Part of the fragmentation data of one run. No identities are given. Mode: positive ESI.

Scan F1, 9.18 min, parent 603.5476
mz,intensity
98.9828,100
116.9927,17
267.1713,11
285.1814,1
435.3615,6
436.3598,1
601.4803,3
603.5457,4

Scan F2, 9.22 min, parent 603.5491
mz,intensity
95.0829,2
98.9829,100
100.9766,1
116.9945,12
141.1275,1
171.1353,1
198.9823,1
213.0059,2
215.0124,1
229.0003,1
229.9987,1
233.1824,1
247.0138,2
267.1738,5
283.2643,1
285.1830,3
435.3556,4
601.4391,2
601.4780,3
603.5481,4

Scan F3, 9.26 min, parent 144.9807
mz,intensity
81.0989,5
121.9652,100
144.9844,12

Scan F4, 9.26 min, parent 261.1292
mz,intensity
85.0999,18
175.1230,12
202.1533,13
259.0897,15
261.1274,100

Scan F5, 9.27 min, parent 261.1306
mz,intensity
110.0635,5
188.1043,4
233.1196,11
243.7378,4
261.1305,100

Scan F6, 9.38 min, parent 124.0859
mz,intensity
122.6729,6
122.7206,3
123.3042,3
123.9609,14
124.0869,100

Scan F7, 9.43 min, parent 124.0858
mz,intensity
83.0602,4
124.0855,100

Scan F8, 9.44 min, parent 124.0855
mz,intensity
123.0891,10
123.3194,4
124.0872,100

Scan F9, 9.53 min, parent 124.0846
mz,intensity
83.0587,9
124.0836,100

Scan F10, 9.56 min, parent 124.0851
mz,intensity
83.0602,24
124.0855,100

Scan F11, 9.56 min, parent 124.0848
mz,intensity
123.1184,13
124.0837,100

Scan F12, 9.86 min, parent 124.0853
mz,intensity
123.0674,5
123.9661,16
124.0862,100

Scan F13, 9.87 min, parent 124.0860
mz,intensity
122.9648,10
123.0527,10
124.0849,100

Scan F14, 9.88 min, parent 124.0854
mz,intensity
83.0603,13
124.0842,100

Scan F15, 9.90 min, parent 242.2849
mz,intensity
85.1004,15
242.2836,100

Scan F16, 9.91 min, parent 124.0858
mz,intensity
83.0597,2
124.0858,100

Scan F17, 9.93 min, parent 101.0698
mz,intensity
100.0738,14
101.0689,100

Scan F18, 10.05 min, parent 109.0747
mz,intensity
85.9436,8
87.0055,17
109.0767,100

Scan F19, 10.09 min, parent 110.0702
mz,intensity
87.0025,34
95.0101,7
96.0090,84
100.0618,9
105.0151,12
110.0704,100

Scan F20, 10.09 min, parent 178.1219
mz,intensity
80.0995,5
91.0511,9
117.9353,16
119.0477,20
149.0894,4
178.1204,100

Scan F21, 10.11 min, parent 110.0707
mz,intensity
86.0054,12
87.0032,36
96.0045,13
99.9426,10
110.0693,100

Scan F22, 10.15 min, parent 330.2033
mz,intensity
123.0891,10
124.0854,51
125.0704,7
148.0831,22
165.1123,41
166.1071,7
176.0522,8
191.1015,7
200.8784,8
203.8817,10
204.8885,7
207.1233,100
208.1207,22
214.8753,14
220.8773,7
239.8903,8
240.8655,7
250.8986,9
254.9079,7
308.8987,25
326.9079,8
330.2072,9

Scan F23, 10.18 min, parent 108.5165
mz,intensity
80.9284,14
84.0031,7
85.0072,27
85.9464,22
86.0062,23
87.0045,38
88.0018,12
89.0005,19
94.9427,9
97.0092,100
97.9904,15
98.0118,86
98.9859,7
104.0365,17
105.0155,30
106.0140,63
107.0089,38

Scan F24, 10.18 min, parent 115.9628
mz,intensity
74.9367,65
74.9599,1
76.9361,1
90.9456,1
92.9469,62
93.9445,3
94.9402,1
95.0601,2
101.9399,2
102.9416,6
104.9502,3
109.9568,2
110.9568,21
111.9591,1
115.9619,100

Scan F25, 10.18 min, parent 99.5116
mz,intensity
74.9378,3
79.0182,2
87.0040,2
87.0819,2
88.0033,17
92.9462,6
96.0110,3
96.9751,1
97.0089,100
97.0917,1
97.1198,1
98.0068,18

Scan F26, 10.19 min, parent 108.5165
mz,intensity
86.0065,6
86.9917,5
88.0034,9
95.0115,15
95.0296,4
96.0098,35
97.0093,40
98.0115,86
98.9486,6
103.9561,6
104.0120,4
104.0390,11
105.0155,7
106.0138,100
107.0126,23

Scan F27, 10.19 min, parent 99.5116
mz,intensity
74.9381,4
78.9973,2
87.0035,5
88.0037,16
89.0008,1
89.9486,1
92.9469,2
96.0085,5
97.0087,100
98.0065,14

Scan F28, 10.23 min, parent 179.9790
mz,intensity
97.9429,16
104.9620,13
111.9644,48
113.9626,15
113.9842,18
114.9470,15
117.9783,26
119.9664,15
129.9790,44
137.0882,20
137.9699,14
144.9790,23
145.9802,19
150.9596,21
153.9536,15
155.9724,26
157.9729,100
158.9703,79
170.0678,17
171.9671,17
172.9654,15
175.9750,14

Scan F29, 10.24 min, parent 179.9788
mz,intensity
88.9527,14
95.9727,29
96.9707,19
97.9726,16
111.0816,15
112.9623,22
114.9779,13
120.9619,20
124.0865,14
124.9676,16
129.9794,22
133.9815,17
135.9579,26
143.9775,14
146.9833,19
155.9868,17
157.9692,100
158.9704,38
175.9828,18
176.9660,14
177.9786,16
179.9759,16

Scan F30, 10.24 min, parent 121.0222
mz,intensity
78.9289,34
80.9322,7
88.0040,17
93.9574,5
96.9393,25
96.9572,5
97.0100,22
97.9480,6
98.0089,11
99.9470,5
104.9523,4
106.0136,31
107.0103,6
109.0173,13
110.0156,6
111.0210,10
114.9520,29
114.9777,7
115.9854,5
117.9464,5
118.0224,12
118.9656,100

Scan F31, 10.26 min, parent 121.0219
mz,intensity
78.9270,14
84.9597,13
86.9386,18
88.0228,27
88.9514,15
96.9396,76
97.0232,24
97.9514,17
98.9395,17
100.9275,14
106.0176,29
106.9347,14
107.8826,13
108.9313,18
109.9617,13
111.9666,19
112.0187,31
114.9471,57
114.9788,36
115.0175,15
115.9627,23
118.9659,100

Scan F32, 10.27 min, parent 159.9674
mz,intensity
76.9317,16
89.9648,11
96.9718,9
97.9687,26
108.9553,13
113.9608,56
114.9697,27
117.0390,10
117.9609,14
125.0123,9
128.9380,11
130.9690,9
131.9711,100
134.9812,16
135.9421,17
135.9709,26
136.9542,9
140.9447,12
141.9555,12
146.9575,45
153.9561,46
159.9676,81

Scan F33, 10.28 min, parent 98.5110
mz,intensity
78.0038,1
86.0062,3
87.0038,49
87.0682,1
88.0043,7
88.0203,2
89.0044,1
90.9464,5
95.0101,6
95.0308,1
96.0084,100
96.0713,2
97.0085,17

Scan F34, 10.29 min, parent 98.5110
mz,intensity
78.0050,1
78.9978,1
86.0058,3
87.0027,66
88.0036,2
88.0220,11
89.9495,1
89.9633,2
90.9282,2
90.9488,4
91.8957,1
92.9472,1
95.0112,10
96.0083,100
96.0895,2
96.1262,3
97.0084,16

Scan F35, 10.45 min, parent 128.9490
mz,intensity
74.9535,3
85.0050,4
90.9434,4
106.9696,10
108.9559,3
114.9691,97
115.9715,19
118.9409,9
128.9498,100

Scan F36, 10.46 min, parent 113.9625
mz,intensity
74.9354,1
88.9072,2
89.9498,1
90.9460,61
91.9459,1
95.0452,2
99.0062,2
99.9430,2
100.0245,1
100.9394,3
106.9594,1
108.0117,5
108.9571,38
109.9543,2
110.9722,1
113.9622,100

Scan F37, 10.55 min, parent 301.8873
mz,intensity
111.8681,11
180.8875,30
198.8962,43
208.8840,12
213.8843,38
214.8882,16
215.8975,14
224.8979,22
226.8473,10
226.8915,100
239.8848,12
251.8834,33
252.8859,16
253.8799,18
254.8854,29
272.8581,11
274.8980,16
279.8771,15
280.8741,21
283.1725,12
296.8902,11
298.8776,19

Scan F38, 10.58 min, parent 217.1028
mz,intensity
88.0716,8
99.1142,5
108.9564,8
117.9820,9
120.9565,5
132.9896,6
142.9638,6
146.9601,12
153.9553,6
160.9355,7
168.9548,6
177.9640,5
188.9426,8
192.9102,7
192.9673,7
194.9413,13
200.0900,6
203.9526,8
206.9912,7
211.9342,6
215.1215,6
217.1053,100

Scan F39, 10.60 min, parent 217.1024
mz,intensity
84.9587,4
98.9468,4
99.0791,5
105.0327,4
114.9740,7
126.9714,4
132.9007,5
136.9540,6
146.9621,14
154.9608,7
171.1126,3
175.9731,8
176.0211,5
180.8797,4
187.9384,5
194.9476,14
198.9111,5
198.9933,5
203.9351,5
217.1028,100

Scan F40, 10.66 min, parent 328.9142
mz,intensity
146.8822,9
161.8677,6
180.8858,18
201.8876,6
208.8797,5
224.8966,10
225.8895,6
226.8914,48
238.8950,6
264.8735,16
265.8434,7
265.8979,7
280.8935,12
281.8882,5
281.9101,9
281.9370,5
282.8815,100
283.8841,7
297.8474,6
305.8982,11
324.9214,5
325.8369,5

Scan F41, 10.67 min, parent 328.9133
mz,intensity
128.8702,5
129.8809,5
180.8884,8
189.8784,7
190.8724,15
197.8920,7
198.9018,6
209.8806,6
215.8996,6
224.9023,7
226.8925,53
228.0008,5
251.8792,5
254.8841,11
257.8741,5
263.9035,12
264.8722,5
265.1964,4
280.8921,5
281.9114,8
282.8807,100
283.8843,11

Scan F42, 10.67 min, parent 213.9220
mz,intensity
84.9582,23
125.9830,17
128.9483,16
131.0221,18
131.9732,18
133.9297,17
143.9935,46
144.0653,18
146.9554,19
149.9370,30
154.0272,16
161.9066,17
169.9273,37
183.9185,17
185.0004,21
186.9313,21
187.9310,15
198.9370,24
201.9228,18
203.9371,26
204.9336,17
213.9217,100

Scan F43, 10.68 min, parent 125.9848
mz,intensity
84.9372,21
84.9581,100
88.9501,8
96.0110,18
101.9834,13
102.9684,24
106.9427,8
112.9719,10
114.9712,10
115.9609,10
116.9748,15
120.0247,16
120.9613,15
120.9800,11

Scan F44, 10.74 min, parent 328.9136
mz,intensity
113.9619,8
129.8951,9
129.9781,9
133.9703,8
180.8869,14
195.8939,14
208.8786,8
215.8988,13
224.8970,8
226.8909,97
227.8850,15
244.9071,9
263.1931,10
263.9184,9
264.8706,26
279.8919,9
280.8836,35
282.8834,100
283.8823,26
284.8548,9
305.8884,8
317.8742,8

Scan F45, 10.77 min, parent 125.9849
mz,intensity
74.9388,14
84.9585,100
90.9462,15
102.9487,29
102.9696,36
115.9592,10
117.9713,17

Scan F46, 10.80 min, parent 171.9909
mz,intensity
84.9358,8
88.9510,10
90.8999,11
90.9446,7
103.9494,7
125.9620,23
128.9849,6
130.9310,6
130.9657,18
131.9760,7
132.0010,12
138.9910,8
145.9425,8
148.0164,33
148.9729,100
149.9783,6
150.0110,43
154.9707,6
155.9737,15
162.0054,14
163.0371,10
167.9529,7

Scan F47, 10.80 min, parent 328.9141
mz,intensity
172.8614,6
180.8873,11
190.8687,13
197.8940,9
198.8985,8
207.8733,6
208.8838,13
215.8996,9
217.8768,6
224.8972,11
225.8915,9
226.8920,53
244.9075,10
246.8608,8
254.8890,8
263.9043,23
280.8876,8
281.8978,12
282.8803,100
283.8759,15
283.9107,11
304.8620,6

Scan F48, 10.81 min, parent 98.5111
mz,intensity
77.9961,1
82.9970,1
86.0057,2
87.0030,62
87.0472,1
87.0732,1
88.0036,2
90.9458,10
95.0114,6
96.0083,100
96.0554,1
96.1308,2
97.0101,6

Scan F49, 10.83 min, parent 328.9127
mz,intensity
180.8874,19
198.8961,19
200.8684,9
204.9433,8
208.8842,11
215.8975,9
224.8927,19
226.1292,8
226.8924,63
231.9106,8
238.8966,8
244.8912,13
246.8629,11
254.8831,30
263.9044,30
280.8885,26
281.8975,8
281.9238,8
282.8808,100
283.1775,8
295.8391,10
313.3708,8

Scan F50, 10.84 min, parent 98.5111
mz,intensity
83.0255,1
86.0060,5
87.0037,63
90.0051,1
90.9464,4
95.0136,1
95.9764,1
96.0084,100
97.0084,3

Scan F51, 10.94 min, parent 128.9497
mz,intensity
86.9363,10
88.9501,9
95.9742,7
100.9400,9
106.9785,8
108.9562,17
114.9704,73
115.9736,6
117.9787,3
123.0128,9
128.9465,100

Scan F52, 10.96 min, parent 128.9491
mz,intensity
86.9523,32
92.8758,14
92.9647,58
96.9479,19
114.9695,90
116.9706,26
118.9702,17
118.9918,35
120.9613,26
128.9497,100

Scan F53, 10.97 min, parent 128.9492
mz,intensity
105.9468,10
106.9791,7
114.9702,77
115.8777,12
116.9836,8
118.9656,10
120.9656,17
121.9664,12
125.9529,9
126.9669,8
128.9502,100

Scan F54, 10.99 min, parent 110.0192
mz,intensity
77.9936,3
86.0050,12
87.0033,57
87.0552,2
88.0243,1
90.9472,6
95.0096,8
96.0079,100
97.0081,4
98.0130,2
104.0065,1
105.0137,25
106.0121,5
108.0169,2
110.0185,3

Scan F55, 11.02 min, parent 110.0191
mz,intensity
77.9971,2
81.8797,1
86.0074,8
87.0036,55
90.9465,4
94.8699,2
95.0107,13
96.0089,100
97.0077,3
99.0118,6
99.9474,4
100.9423,1
104.0156,6
105.0135,27
105.1448,1
106.0157,4
108.0164,6
110.0203,7

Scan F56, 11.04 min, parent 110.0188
mz,intensity
77.9974,1
85.9068,2
86.0060,5
86.0223,2
87.0029,61
87.0859,2
87.9998,1
90.9478,3
95.0114,6
96.0085,100
96.0996,1
96.1266,2
97.0105,5
98.0121,5
99.0138,2
99.9472,3
104.0147,3
105.0141,21
106.0142,4
107.0180,1
108.0167,2
110.0199,5

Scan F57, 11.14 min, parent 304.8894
mz,intensity
145.8702,9
183.8898,16
198.8970,18
200.9791,10
208.8813,19
209.8865,10
213.9025,36
215.9011,61
219.8769,12
226.8908,28
229.8777,13
253.8777,100
254.8813,18
263.9054,25
274.8806,11
276.8942,23
280.8589,16
281.8746,18
282.8708,10
283.8715,24
303.1425,18
303.2657,10

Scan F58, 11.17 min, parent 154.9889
mz,intensity
90.9444,22
97.9655,13
109.1028,12
113.9639,33
125.0075,14
127.9789,14
130.9856,8
131.9729,100
132.9507,5
133.9890,9
139.9774,12
140.0605,14
143.9749,10
144.9724,7
149.9623,16
149.9832,13

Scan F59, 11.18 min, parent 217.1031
mz,intensity
125.0946,8
135.9412,6
142.0305,7
151.9357,12
153.9370,4
154.9880,4
158.0908,7
160.9765,8
165.9599,5
169.9465,6
170.9464,7
171.9445,8
173.9834,5
175.9846,4
190.9241,10
190.9553,7
192.9598,9
192.9837,9
194.9806,5
202.9614,5
212.9471,6
217.1040,100

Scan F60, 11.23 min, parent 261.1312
mz,intensity
112.0339,8
116.9812,6
129.0983,7
131.9732,9
136.9621,5
146.9965,7
150.9798,6
164.9810,6
166.9636,8
167.9725,12
184.1433,3
214.9214,7
218.0900,6
222.0128,6
230.9935,8
238.8725,5
238.9494,9
247.0759,8
261.1291,100

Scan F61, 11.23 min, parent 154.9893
mz,intensity
107.0808,7
108.9547,7
113.9408,5
113.9662,14
131.9726,100
151.9610,7
152.8993,6

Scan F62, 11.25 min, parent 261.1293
mz,intensity
125.0982,11
176.9785,7
178.9184,8
179.0029,10
188.0900,10
193.9965,7
217.9394,7
220.9816,8
235.8766,7
237.9004,6
255.9202,6
261.1289,100

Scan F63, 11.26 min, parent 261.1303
mz,intensity
105.9980,3
130.9644,6
170.9631,3
180.0176,6
193.9929,6
204.8810,5
214.9325,4
216.8749,4
224.9334,11
226.2256,3
229.8877,6
237.9400,7
238.9925,3
243.0646,4
243.1780,5
254.8863,6
255.9212,7
257.9848,3
261.1303,100

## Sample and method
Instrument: maXis
Run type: blank
Method: RP C18 LC-MS/MS positive, maXis qTOF
Study: AMG 500 antibiotics 09222016
Keywords: Fecal, American Gut, antibiotic
